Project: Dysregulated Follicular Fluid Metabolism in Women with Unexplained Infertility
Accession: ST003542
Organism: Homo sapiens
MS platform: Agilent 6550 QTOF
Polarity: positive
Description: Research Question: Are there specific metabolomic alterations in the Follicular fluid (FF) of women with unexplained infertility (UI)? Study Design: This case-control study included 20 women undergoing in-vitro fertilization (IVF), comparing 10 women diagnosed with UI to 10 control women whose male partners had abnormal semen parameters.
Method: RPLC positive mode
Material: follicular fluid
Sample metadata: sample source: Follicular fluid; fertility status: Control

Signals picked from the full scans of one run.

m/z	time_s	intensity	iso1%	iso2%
250.0863	1198	3.1e2	-	-
199.0936	1199	5.3e2	-	-
326.2926	1199	4.3e2	-	-
129.9698	1199	3.0e2	-	-
182.0154	1199	2.8e2	-	-
153.0563	1200	6.2e2	-	-
190.9306	1200	6.1e2	-	-
240.0841	1200	4.0e2	-	-
129.1013	1200	3.4e2	-	-
248.8047	1201	5.0e2	-	-
233.0773	1201	4.6e2	-	-
169.9891	1201	4.2e2	-	-
129.0669	1201	3.8e2	-	-
150.0257	1201	3.7e2	-	-
109.0280	1204	6.6e2	-	-
134.0597	1204	5.3e2	-	-
434.8550	1204	4.2e2	-	-
160.0945	1204	3.5e2	-	-
147.0436	1205	1.2e3	-	-
187.0615	1205	7.8e2	-	-
155.0427	1205	4.8e2	-	-
149.1311	1205	3.6e2	-	-
153.0593	1206	6.2e2	-	-
130.9968	1206	5.6e2	-	-
179.1051	1206	5.4e2	-	-
206.9844	1206	5.1e2	-	-
181.0845	1207	7.3e2	-	-
161.0660	1207	5.3e2	-	-
169.0944	1207	3.1e2	-	-
197.0769	1207	3.1e2	-	-
301.1381	1207	2.9e2	-	-
149.0694	1208	7.7e2	-	-
188.0686	1208	5.8e2	-	-
218.0219	1208	4.5e2	-	-
255.2301	1208	2.8e2	-	-
209.1522	1210	4.6e2	-	-
317.0094	1210	4.0e2	-	-
156.0318	1210	3.9e2	-	-
159.9731	1210	3.1e2	-	-
146.0585	1211	6.9e2	-	-
136.0406	1211	5.9e2	-	-
268.0043	1211	4.7e2	-	-
192.0170	1211	3.2e2	-	-
345.1673	1211	3.1e2	-	-
162.0536	1212	9.3e2	-	-
338.3397	1212	5.0e2	-	-
133.0652	1213	5.9e2	-	-
187.0027	1213	3.2e2	-	-
150.0627	1213	3.1e2	-	-
126.0548	1215	7.1e2	-	-
191.9401	1215	4.6e2	-	-
167.0718	1215	4.5e2	-	-
129.9699	1215	4.0e2	-	-
240.0556	1215	3.7e2	-	-
113.0237	1216	9.2e2	-	-
149.0636	1216	8.9e2	-	-
193.0826	1217	6.4e2	-	-
112.9684	1217	4.4e2	-	-
162.1115	1217	3.5e2	-	-
182.0636	1217	3.4e2	-	-
195.0633	1218	5.9e2	-	-
171.1115	1218	5.7e2	-	-
208.9547	1218	5.5e2	-	-
165.0517	1219	6.2e2	-	-
153.0536	1219	5.6e2	-	-
215.0818	1219	4.8e2	-	-
231.0830	1219	4.6e2	-	-
183.9112	1219	3.2e2	-	-
206.9858	1220	4.8e2	-	-
145.0399	1220	4.3e2	-	-
191.0806	1220	3.8e2	-	-
198.0938	1220	3.6e2	-	-
310.7573	1222	8.3e2	-	-
164.0522	1222	4.5e2	-	-
197.0771	1222	3.8e2	-	-
434.8540	1222	3.4e2	-	-
132.0761	1222	3.1e2	-	-
148.0409	1223	6.8e2	-	-
144.0412	1223	6.3e2	-	-
243.9233	1223	5.2e2	-	-
195.0356	1223	4.9e2	-	-
101.0768	1223	3.7e2	-	-
235.0944	1224	5.1e2	-	-
240.0523	1224	3.9e2	-	-
365.1027	1226	6.1e2	-	-
139.9866	1226	5.5e2	-	-
221.1136	1226	3.9e2	-	-
536.5721	1226	2.8e2	-	-
202.0457	1226	2.5e2	-	-
130.0856	1227	5.7e2	-	-
238.0570	1227	4.5e2	-	-
174.1112	1227	3.5e2	-	-
147.1157	1227	3.5e2	-	-
120.0889	1228	8.1e2	-	-
145.0674	1228	7.1e2	-	-
237.0619	1228	4.6e2	-	-
171.0583	1228	4.5e2	-	-
115.0746	1228	4.5e2	-	-
223.1293	1228	2.6e2	-	-
133.9738	1229	5.4e2	-	-
